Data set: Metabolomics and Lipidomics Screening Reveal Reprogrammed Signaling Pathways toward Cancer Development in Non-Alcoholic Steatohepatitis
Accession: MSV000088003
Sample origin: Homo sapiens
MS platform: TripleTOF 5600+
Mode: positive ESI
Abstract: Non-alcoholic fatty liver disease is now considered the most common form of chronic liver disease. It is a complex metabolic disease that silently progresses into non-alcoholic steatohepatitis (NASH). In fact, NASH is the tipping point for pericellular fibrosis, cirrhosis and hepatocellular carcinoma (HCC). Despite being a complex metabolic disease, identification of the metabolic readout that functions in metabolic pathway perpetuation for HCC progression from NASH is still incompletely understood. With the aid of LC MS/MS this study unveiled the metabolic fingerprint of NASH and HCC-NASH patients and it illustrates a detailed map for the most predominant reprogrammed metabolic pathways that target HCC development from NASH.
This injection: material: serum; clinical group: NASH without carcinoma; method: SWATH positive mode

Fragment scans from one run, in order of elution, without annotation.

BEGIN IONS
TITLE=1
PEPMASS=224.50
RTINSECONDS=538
159.091 100
149.023 96
205.160 77
188.071 70
203.054 62
220.183 53
165.054 46
201.102 44
146.062 41
118.065 37
159.063 36
131.083 30
219.173 29
132.081 28
160.091 28
93.069 27
217.111 26
130.067 24
91.055 23
121.066 22
143.068 22
177.057 22
222.114 22
129.070 20
79.054 20
128.064 20
142.064 19
206.164 19
END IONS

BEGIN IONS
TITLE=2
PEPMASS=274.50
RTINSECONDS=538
149.024 100
258.110 16
205.085 11
150.027 8
104.105 8
221.018 7
260.179 7
125.001 5
121.028 5
270.282 4
201.047 4
236.993 4
269.093 3
239.145 3
261.191 3
57.070 3
191.079 3
272.197 2
269.167 2
206.089 2
161.096 2
86.095 2
262.116 2
251.123 2
END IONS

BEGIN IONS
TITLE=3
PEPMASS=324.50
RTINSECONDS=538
301.141 100
317.116 98
305.087 80
321.136 71
112.894 68
217.102 67
291.155 62
319.131 54
59.059 54
296.159 52
197.927 51
305.167 48
114.893 47
151.114 43
303.191 42
241.129 42
121.098 40
264.950 39
229.106 39
257.193 39
321.091 38
171.138 36
98.981 35
261.137 34
314.199 32
111.114 32
309.216 32
289.213 31
END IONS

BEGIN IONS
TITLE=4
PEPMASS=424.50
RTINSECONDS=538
421.242 100
271.059 91
407.198 63
221.085 61
399.259 60
133.083 52
404.176 52
421.190 48
207.031 42
416.253 41
251.134 37
112.895 37
400.257 33
409.190 32
422.193 31
415.256 31
403.212 30
295.106 29
73.048 29
272.072 28
414.271 27
89.061 27
405.215 27
419.239 26
293.197 26
408.206 25
341.015 25
114.893 23
END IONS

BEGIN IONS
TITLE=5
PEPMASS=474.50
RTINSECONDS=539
443.284 100
341.018 72
445.116 69
465.265 55
429.086 44
369.119 41
342.019 30
446.115 30
444.287 28
147.066 22
430.092 22
221.085 21
207.032 21
343.020 19
465.173 19
453.213 19
447.112 18
133.085 18
457.266 17
458.284 17
295.102 16
463.146 16
459.278 15
466.267 15
464.215 15
370.127 15
462.138 14
448.117 13
END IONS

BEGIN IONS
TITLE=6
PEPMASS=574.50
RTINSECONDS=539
552.256 100
569.293 90
562.338 68
553.271 60
559.792 46
571.285 45
564.348 43
554.253 42
563.331 39
556.290 35
555.285 34
547.341 33
558.324 32
542.290 31
403.166 30
221.091 29
555.243 28
570.275 27
317.118 27
537.211 26
511.318 25
567.249 25
246.787 25
561.764 25
553.835 25
551.810 24
551.275 24
283.162 23
END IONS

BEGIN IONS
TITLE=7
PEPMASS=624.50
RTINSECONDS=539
610.191 100
355.074 52
611.191 46
612.184 39
613.187 26
356.071 25
605.287 16
221.087 16
281.052 15
613.308 12
614.190 10
615.187 10
614.322 9
608.374 9
615.279 9
580.755 8
357.064 8
371.101 8
614.251 7
601.283 7
295.104 7
282.054 6
147.066 6
531.244 6
615.414 6
613.441 6
622.351 5
266.999 5
END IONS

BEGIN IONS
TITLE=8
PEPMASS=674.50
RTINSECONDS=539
429.091 100
659.307 89
664.343 82
341.021 73
660.313 69
657.289 67
671.310 60
430.084 52
651.331 49
672.375 45
657.346 44
658.285 44
652.402 44
519.298 44
655.358 39
355.066 36
434.279 36
431.087 36
668.317 35
670.309 35
349.187 34
492.295 32
343.020 32
221.080 31
462.277 31
112.894 29
END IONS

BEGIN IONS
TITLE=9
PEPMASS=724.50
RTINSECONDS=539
717.365 100
718.352 59
701.516 48
701.348 46
702.366 43
719.354 35
703.348 32
707.196 32
715.347 25
721.369 22
716.845 22
722.051 22
699.353 22
718.806 20
721.818 20
713.353 20
715.671 20
719.299 17
712.353 17
709.359 17
683.346 17
717.854 15
716.314 15
710.677 15
704.322 15
710.241 15
706.460 15
702.505 15
END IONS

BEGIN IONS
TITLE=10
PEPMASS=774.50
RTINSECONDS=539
756.839 100
757.344 99
761.392 47
561.245 40
757.843 35
768.327 24
674.338 24
762.393 22
767.839 21
758.360 20
361.169 19
432.208 17
758.227 17
760.227 15
543.269 14
759.237 13
430.157 11
763.442 11
458.193 11
706.365 10
692.274 10
691.307 10
375.152 10
753.390 9
617.359 9
768.835 9
462.277 9
END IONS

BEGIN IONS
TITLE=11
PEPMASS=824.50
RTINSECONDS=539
801.390 100
814.421 45
804.405 43
811.062 38
816.069 36
801.586 35
813.906 34
807.720 33
804.576 31
798.388 31
519.293 30
566.290 29
816.783 29
641.806 28
811.395 28
822.465 28
810.912 28
805.757 28
406.206 27
432.211 27
762.129 27
809.885 26
END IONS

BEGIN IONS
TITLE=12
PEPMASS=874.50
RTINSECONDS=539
870.434 100
850.756 91
865.451 88
843.364 75
857.426 68
847.996 65
863.891 63
857.778 63
870.973 63
856.174 62
861.858 60
863.422 60
854.403 60
852.435 57
851.375 57
852.191 57
853.384 55
866.376 52
852.350 49
853.879 49
746.404 48
867.357 47
821.403 46
112.896 45
868.554 42
852.278 42
274.097 40
872.783 40
END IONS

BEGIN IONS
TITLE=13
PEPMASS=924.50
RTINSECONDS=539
906.934 100
907.494 92
907.935 87
913.471 82
912.969 73
920.769 69
901.817 66
913.986 64
781.897 61
922.439 61
856.305 59
921.474 58
916.445 58
903.200 58
908.959 53
919.184 53
904.374 52
913.745 52
909.942 52
910.182 48
900.812 47
915.388 47
END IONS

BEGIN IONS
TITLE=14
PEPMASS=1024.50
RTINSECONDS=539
1001.469 100
1021.508 96
1005.486 92
1009.494 83
1003.489 83
1001.055 76
1003.238 71
1005.005 69
1019.516 68
1008.493 67
1002.166 62
1017.237 59
1021.755 59
982.497 56
1022.720 56
1001.975 54
1022.974 50
1016.800 49
1022.439 49
1019.865 49
1001.231 48
1016.044 48
995.656 48
993.531 46
1017.529 45
1005.997 45
1002.736 45
1016.489 43
END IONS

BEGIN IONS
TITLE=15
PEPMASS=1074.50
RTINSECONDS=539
1067.580 100
1064.907 79
1053.793 68
1051.462 66
1055.989 64
1054.029 62
1071.521 60
1056.288 60
1062.745 58
1062.128 56
1050.955 53
1052.015 53
1063.641 50
1057.417 45
1055.578 43
1068.639 42
1071.324 41
1068.275 41
1067.246 41
1059.533 41
1068.544 37
1058.820 37
1066.421 37
1060.113 37
1070.436 37
1063.460 37
1063.803 37
1060.527 37
END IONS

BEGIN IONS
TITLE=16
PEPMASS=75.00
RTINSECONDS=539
59.050 100
69.046 18
61.036 15
60.050 12
60.083 8
53.003 8
58.070 6
56.052 5
54.006 3
72.081 3
50.015 2
53.038 2
END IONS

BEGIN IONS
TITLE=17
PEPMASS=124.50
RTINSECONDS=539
118.086 100
58.065 81
59.073 28
59.049 22
72.081 11
65.039 11
119.089 10
70.065 8
57.894 7
104.105 7
61.036 6
121.030 5
73.064 5
93.069 5
74.065 4
69.070 4
86.095 4
67.054 4
56.051 4
79.051 4
55.055 4
64.015 4
107.071 4
120.088 4
60.046 3
84.045 3
122.092 3
81.069 3
END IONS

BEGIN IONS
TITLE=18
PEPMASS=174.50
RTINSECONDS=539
162.113 100
149.027 63
91.055 56
107.050 47
77.039 38
135.045 38
130.087 37
105.071 37
118.087 30
84.080 29
171.102 26
65.039 26
117.062 25
167.107 25
70.065 25
79.054 24
157.104 23
135.103 22
84.960 22
93.060 21
103.055 21
67.055 21
134.069 21
115.058 21
133.065 21
128.067 19
170.095 18
58.066 18
END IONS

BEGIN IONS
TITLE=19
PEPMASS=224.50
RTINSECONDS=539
149.022 100
159.089 89
205.157 83
201.105 76
203.052 69
188.072 63
205.100 56
177.056 54
146.060 53
159.068 51
189.073 44
165.057 43
130.065 42
219.176 41
217.109 39
220.177 37
132.081 33
93.071 32
222.117 31
206.169 30
214.092 28
213.145 28
163.037 26
170.056 25
121.065 25
219.032 23
203.151 23
178.126 22
END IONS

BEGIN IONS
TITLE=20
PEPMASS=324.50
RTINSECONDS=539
301.145 100
317.124 90
321.136 57
311.204 52
269.139 48
59.059 43
199.173 43
112.894 39
277.210 36
174.990 35
307.104 34
302.148 34
151.092 33
121.096 32
318.184 30
114.892 30
219.034 27
305.078 26
128.052 25
305.162 23
242.933 23
315.138 22
133.091 21
206.087 21
196.875 20
255.110 20
307.146 19
305.251 19
END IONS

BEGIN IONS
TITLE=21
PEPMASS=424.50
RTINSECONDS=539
407.206 100
271.060 70
421.246 65
405.199 64
133.086 54
399.259 49
413.244 47
404.236 47
409.184 43
207.030 42
414.264 39
421.193 38
416.235 37
112.895 37
221.082 36
416.284 35
295.105 32
408.217 31
415.257 30
419.225 29
341.022 29
400.261 28
251.130 27
231.153 26
114.893 25
419.314 23
318.694 23
422.250 22
END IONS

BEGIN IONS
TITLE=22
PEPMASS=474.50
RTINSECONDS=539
443.287 100
341.020 72
465.268 65
445.125 63
429.091 36
446.119 31
444.287 29
281.054 28
147.066 27
460.317 27
221.085 26
457.269 26
451.195 23
453.213 22
466.277 20
431.092 19
369.125 18
207.030 18
430.091 18
463.163 17
342.016 17
295.110 15
133.085 15
447.119 15
459.174 14
343.018 13
112.896 13
445.289 12
END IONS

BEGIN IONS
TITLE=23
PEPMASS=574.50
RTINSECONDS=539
569.303 100
542.287 47
567.298 43
553.235 37
568.235 34
564.299 33
563.299 33
552.267 32
557.270 31
112.897 30
551.219 29
561.254 28
554.226 28
571.294 27
570.294 27
564.368 26
552.319 25
89.059 25
177.058 24
570.337 23
562.339 23
563.225 23
545.313 22
133.088 22
560.312 21
297.098 18
421.177 18
559.805 18
END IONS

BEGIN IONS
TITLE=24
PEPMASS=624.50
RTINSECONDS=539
610.186 100
611.183 52
612.189 49
355.073 47
357.076 17
356.071 15
281.054 13
147.064 11
221.085 11
616.308 11
613.185 10
609.303 9
620.385 9
614.210 9
612.358 8
616.172 8
614.163 8
604.336 8
601.312 8
613.302 8
415.037 7
439.367 7
267.004 7
223.083 6
615.302 6
610.304 6
607.254 6
580.757 6
END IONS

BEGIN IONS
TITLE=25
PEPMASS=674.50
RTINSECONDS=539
659.304 100
429.096 65
653.331 47
655.319 45
341.019 43
671.293 40
485.247 38
666.313 34
665.341 34
561.253 31
660.298 28
355.071 27
462.261 23
356.073 23
661.293 23
668.885 22
491.310 22
668.324 21
669.351 20
671.348 20
573.779 20
657.844 20
657.285 18
86.096 18
430.090 17
END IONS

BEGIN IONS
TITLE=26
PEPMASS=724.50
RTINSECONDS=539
717.357 100
701.351 49
699.333 49
713.360 41
722.343 40
718.376 39
713.657 39
719.389 35
721.286 35
714.333 34
701.492 30
711.837 27
707.322 27
678.335 27
711.360 25
721.820 22
713.039 22
702.315 22
703.996 22
654.299 21
718.453 21
716.342 21
710.324 19
704.573 19
702.356 18
END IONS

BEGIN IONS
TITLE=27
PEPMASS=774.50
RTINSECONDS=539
756.832 100
757.342 90
761.392 52
757.846 42
561.252 37
768.326 29
758.359 29
760.225 29
674.343 23
763.407 22
762.393 21
767.817 21
432.203 20
692.277 20
759.374 20
758.228 19
759.226 18
762.139 16
765.400 14
747.839 14
563.233 13
771.391 13
762.276 12
770.895 12
END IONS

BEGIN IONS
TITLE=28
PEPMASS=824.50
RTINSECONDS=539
801.384 100
802.398 63
808.438 44
804.408 40
803.383 38
805.071 34
803.915 33
791.392 29
801.925 27
810.395 26
814.396 24
801.586 24
818.056 24
821.478 23
812.067 23
491.296 22
714.383 22
817.790 22
820.375 21
811.386 21
811.069 21
815.494 20
817.391 20
792.360 20
806.297 19
813.422 19
816.414 18
807.454 18
END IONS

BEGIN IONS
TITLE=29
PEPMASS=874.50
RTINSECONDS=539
854.911 100
861.911 100
852.378 87
869.082 80
862.881 80
824.311 78
764.412 75
821.415 75
870.947 74
864.441 73
865.439 67
871.140 67
859.914 66
856.704 66
843.359 66
834.332 66
857.449 63
853.483 63
861.702 60
866.473 60
853.089 60
855.786 60
854.691 60
852.149 60
756.444 56
864.035 54
END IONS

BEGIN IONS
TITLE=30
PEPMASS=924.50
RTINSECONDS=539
922.036 100
918.474 96
913.981 96
922.988 88
904.566 86
905.413 86
915.417 84
920.917 81
909.487 78
901.781 74
921.443 69
912.412 68
906.266 68
913.260 68
905.904 68
910.223 62
905.045 62
904.353 62
902.494 62
918.722 56
911.452 56
907.442 56
913.501 56
END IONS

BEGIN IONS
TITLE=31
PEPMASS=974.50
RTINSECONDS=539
957.488 100
957.685 88
964.479 83
963.970 77
957.286 48
957.896 47
957.090 45
964.983 42
962.087 42
965.482 39
958.295 39
958.084 39
965.285 36
842.757 35
961.883 33
960.896 31
965.078 31
966.446 29
960.500 27
969.495 26
951.443 26
842.420 26
969.894 23
962.275 22
963.442 22
960.693 22
970.674 22
954.453 22
END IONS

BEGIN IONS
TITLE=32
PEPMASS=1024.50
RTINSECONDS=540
1011.434 100
1013.994 88
1001.453 88
1005.514 86
1009.315 83
1020.703 79
1009.488 77
1003.471 74
1003.976 72
1019.907 70
1017.269 70
1002.466 69
1013.445 69
1004.615 65
1001.976 65
983.508 64
1021.232 63
1007.457 63
1000.536 62
1004.473 60
1009.007 60
1002.984 60
1016.616 60
1018.469 59
1017.480 58
1005.010 58
1020.006 56
1015.496 56
END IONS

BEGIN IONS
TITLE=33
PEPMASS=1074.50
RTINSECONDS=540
1067.518 100
1057.895 57
1060.479 53
1062.214 53
1055.184 49
1051.636 49
1062.567 48
1064.449 48
1053.512 47
1065.460 46
1070.436 46
1068.518 46
1052.443 46
1060.185 46
1072.005 44
1061.609 44
1069.611 42
1063.621 40
1044.456 40
1054.533 38
1068.580 36
1056.493 34
1067.625 34
1070.954 34
1058.288 34
1051.413 34
1059.402 34
1055.515 34
END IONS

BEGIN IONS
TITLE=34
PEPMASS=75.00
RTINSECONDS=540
59.051 100
69.046 20
61.039 14
53.001 11
55.053 4
63.998 4
60.060 3
58.067 2
68.050 2
61.054 2
60.082 2
57.055 2
END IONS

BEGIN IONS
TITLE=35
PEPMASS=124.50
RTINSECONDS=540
118.087 100
58.065 87
59.074 22
70.065 17
59.051 13
65.040 11
56.050 8
119.090 7
73.066 7
93.058 7
121.030 6
104.109 6
116.069 5
120.081 5
84.083 4
122.099 4
80.052 4
78.039 4
77.041 4
71.049 4
107.087 3
114.094 3
91.055 3
55.055 3
60.081 3
84.045 3
109.013 3
72.085 3
END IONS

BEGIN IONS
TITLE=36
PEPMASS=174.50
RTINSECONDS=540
162.112 100
135.042 71
149.023 61
133.062 43
91.054 42
143.118 35
157.087 35
130.086 34
158.092 34
163.038 34
84.080 32
170.096 31
118.085 28
105.069 27
107.048 25
159.080 24
143.079 23
132.080 23
103.042 22
116.063 22
121.027 22
93.069 20
70.065 19
59.052 19
135.107 19
146.061 18
134.067 18
163.113 17
END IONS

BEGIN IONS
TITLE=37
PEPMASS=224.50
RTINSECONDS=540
205.160 100
149.023 96
159.088 96
188.070 89
201.100 62
203.052 54
165.058 47
159.065 44
146.058 43
93.070 40
130.062 39
217.115 37
147.080 34
118.065 31
132.079 27
77.040 27
129.068 25
222.120 24
206.163 23
121.027 22
220.181 21
79.052 21
120.084 21
91.054 21
117.065 21
205.096 21
189.071 20
128.060 20
END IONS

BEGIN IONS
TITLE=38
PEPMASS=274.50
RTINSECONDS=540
149.024 100
150.027 12
258.108 10
205.088 8
104.106 7
121.028 5
124.999 4
221.021 4
57.070 3
260.165 3
269.090 3
260.186 3
134.093 3
201.045 3
270.279 2
201.103 2
251.190 2
241.009 2
239.151 2
233.179 2
162.093 2
END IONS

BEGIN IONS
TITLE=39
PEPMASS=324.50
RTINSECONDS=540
301.142 100
305.089 52
112.897 50
307.121 47
175.126 38
197.927 38
177.112 35
317.119 35
317.190 35
133.092 34
263.140 33
114.890 33
283.174 33
311.308 33
199.169 32
267.113 30
167.092 29
228.157 28
311.199 27
59.061 26
297.157 25
111.120 23
121.099 23
57.069 23
203.055 21
207.136 21
98.984 20
269.202 20
END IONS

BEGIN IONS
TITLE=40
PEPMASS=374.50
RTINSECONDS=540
149.024 100
355.074 66
365.155 43
369.249 42
371.101 41
266.999 32
133.087 32
177.109 32
147.066 26
112.895 25
341.095 24
280.091 23
371.230 23
345.252 22
203.050 21
114.893 21
296.052 20
129.056 20
361.173 20
363.198 20
359.169 20
360.172 19
370.232 18
369.140 18
73.047 18
356.070 17
89.059 17
183.109 16
END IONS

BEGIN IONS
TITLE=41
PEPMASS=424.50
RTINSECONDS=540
409.188 100
271.059 95
407.205 94
399.258 79
421.243 79
405.207 67
415.270 52
133.087 52
413.240 49
221.084 49
112.895 47
419.168 41
421.192 38
416.194 37
422.203 36
419.225 36
251.127 35
295.106 34
207.033 33
177.111 33
412.751 31
404.243 30
89.060 30
199.100 29
257.096 28
149.022 27
347.207 27
379.226 26
END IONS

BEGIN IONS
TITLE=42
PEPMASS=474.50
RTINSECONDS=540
465.266 100
443.284 95
341.013 74
445.118 64
429.085 57
221.081 37
446.121 35
444.288 35
342.018 30
460.304 27
324.983 23
207.030 22
430.089 22
369.125 20
281.048 20
466.267 20
457.265 20
147.065 19
343.017 18
458.297 17
282.043 17
133.084 17
457.215 16
431.090 15
451.192 15
447.116 15
459.171 14
462.141 13
END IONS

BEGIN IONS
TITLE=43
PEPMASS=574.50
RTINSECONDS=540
569.300 100
552.270 74
564.366 57
553.227 54
562.809 40
561.268 33
554.260 32
567.300 30
559.243 28
562.345 26
565.227 26
555.296 25
545.320 24
571.245 22
553.317 20
560.283 20
112.895 20
570.278 18
566.238 18
555.250 18
563.312 17
551.818 17
551.229 17
572.299 16
562.277 16
568.241 16
567.148 16
551.278 15
END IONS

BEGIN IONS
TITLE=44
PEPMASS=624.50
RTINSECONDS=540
610.184 100
611.183 74
355.067 65
612.194 46
356.070 28
221.080 25
357.067 23
281.049 18
613.165 16
267.000 14
615.181 13
611.268 12
400.976 11
457.374 10
222.088 9
295.090 9
608.378 9
569.339 8
602.358 8
606.366 8
147.059 7
133.084 7
617.228 7
615.265 7
371.101 6
620.285 5
114.890 5
270.819 5
END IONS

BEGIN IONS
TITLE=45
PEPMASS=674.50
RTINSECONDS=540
652.419 100
341.018 80
659.305 79
429.093 74
355.069 72
657.320 70
660.310 67
657.145 62
430.086 54
665.381 48
669.282 39
662.241 38
661.314 38
651.964 38
655.314 33
356.074 32
671.299 31
342.020 29
671.357 29
669.351 29
664.412 29
651.293 29
END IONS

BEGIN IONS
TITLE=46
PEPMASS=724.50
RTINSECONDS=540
717.373 100
718.370 91
708.359 50
702.331 49
715.315 46
701.482 46
713.335 44
716.324 43
712.610 43
707.288 42
703.363 41
721.380 39
712.345 36
718.466 36
701.341 34
702.509 32
701.401 32
709.463 30
719.377 29
721.281 28
705.363 28
709.370 28
709.295 28
701.267 28
699.845 28
672.320 27
720.443 27
712.388 25
END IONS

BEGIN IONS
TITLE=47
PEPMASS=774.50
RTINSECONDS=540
757.341 100
756.841 77
561.255 69
761.393 68
762.397 53
757.843 48
768.336 46
759.396 41
767.848 40
758.228 35
758.365 34
674.324 33
692.279 28
562.252 25
361.173 24
762.144 24
432.211 23
759.906 23
476.197 19
753.743 18
770.890 18
763.238 17
755.277 17
747.839 17
763.901 16
761.895 16
751.398 16
END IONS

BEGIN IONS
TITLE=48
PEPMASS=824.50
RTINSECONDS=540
824.489 100
801.393 93
802.398 53
808.413 37
804.395 37
801.583 37
815.434 30
814.410 30
462.273 29
816.760 27
519.291 27
820.108 27
803.409 27
810.730 27
807.444 26
812.072 24
814.754 24
757.370 24
814.897 23
803.891 23
798.591 23
771.376 23
821.414 21
END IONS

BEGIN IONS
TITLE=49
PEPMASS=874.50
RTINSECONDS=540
852.826 100
862.359 98
850.790 73
870.437 68
861.264 65
854.388 62
870.934 60
853.878 59
857.414 56
854.667 56
869.337 49
847.416 48
853.387 47
854.870 47
872.780 45
866.427 45
864.376 43
746.420 42
860.427 41
866.308 41
274.092 41
870.369 41
856.855 39
853.271 39
864.841 37
851.390 37
844.348 37
865.359 36
END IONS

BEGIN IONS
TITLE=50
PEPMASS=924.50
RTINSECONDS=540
918.448 100
914.455 85
914.240 82
909.482 76
907.265 70
669.377 70
906.511 67
911.796 64
908.438 64
906.950 61
919.178 59
920.144 58
921.245 58
905.144 58
907.462 56
901.937 55
917.455 53
921.695 53
919.972 53
905.679 52
901.697 52
889.761 52
872.074 51
904.441 47
906.230 47
903.411 47
910.490 46
900.404 46
END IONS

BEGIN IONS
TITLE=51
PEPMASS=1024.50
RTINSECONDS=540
1005.489 100
1014.466 86
1009.462 80
1004.473 79
1017.999 77
1022.735 73
1012.484 73
1001.485 71
1013.302 69
1021.239 65
1022.450 63
1010.478 59
1014.828 59
1022.887 56
1002.481 52
1003.224 52
1011.053 52
1016.561 50
1006.194 50
999.425 50
1003.840 48
1006.517 48
1014.248 48
1004.828 48
1003.972 47
1003.472 45
1008.657 45
1018.703 43
END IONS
